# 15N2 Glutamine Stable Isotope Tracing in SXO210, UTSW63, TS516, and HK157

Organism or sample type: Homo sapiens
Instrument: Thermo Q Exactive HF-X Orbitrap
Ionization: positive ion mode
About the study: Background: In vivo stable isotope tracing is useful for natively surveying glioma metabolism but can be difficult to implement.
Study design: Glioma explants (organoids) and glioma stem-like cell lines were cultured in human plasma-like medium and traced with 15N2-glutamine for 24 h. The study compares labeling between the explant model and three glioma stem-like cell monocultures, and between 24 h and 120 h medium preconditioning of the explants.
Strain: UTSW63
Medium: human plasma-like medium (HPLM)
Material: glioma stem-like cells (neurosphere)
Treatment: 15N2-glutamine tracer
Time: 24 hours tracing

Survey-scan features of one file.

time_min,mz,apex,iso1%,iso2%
1.08,224.840,6.2e5,-,-
1.10,284.294,6.9e6,13,-
1.10,376.258,4.2e6,-,-
1.10,228.195,9.7e5,16,-
1.10,556.294,9.4e5,34,-
1.10,708.542,5.2e5,-,-
1.10,234.132,5.2e5,-,-
1.10,512.983,4.9e5,-,-
1.10,901.444,4.9e5,-,-
1.10,410.236,4.8e5,-,-
1.10,760.460,3.9e5,118,-
1.10,542.315,3.6e5,-,-
1.10,584.355,3.6e5,-,-
1.10,546.399,3.3e5,-,-
1.10,988.492,3.1e5,-,-
1.12,256.263,2.9e7,13,-
1.12,837.529,1.5e6,44,19
1.12,328.319,1.4e6,21,-
1.12,228.231,1.1e6,-,-
1.12,230.210,5.2e5,-,-
1.12,716.432,5.1e5,-,-
1.12,471.161,5.1e5,-,-
1.12,454.263,4.8e5,-,-
1.12,606.367,4.7e5,84,-
1.12,498.289,4.3e5,-,-
1.12,527.659,4.3e5,73,-
1.12,672.908,3.7e5,-,-
1.12,542.334,3.7e5,54,-
1.12,705.270,3.4e5,-,-
1.12,465.284,3.1e5,-,-
1.13,158.153,1.9e6,13,-
1.13,650.394,5.7e5,62,-
1.13,694.419,5.3e5,35,-
1.13,706.591,4.7e5,-,-
1.13,628.380,4.5e5,37,-
1.13,652.409,3.7e5,-,-
1.17,171.148,9.6e5,-,-
1.19,286.309,1.0e6,-,-
1.19,86.096,1.0e6,-,-
1.19,679.435,5.0e5,43,-
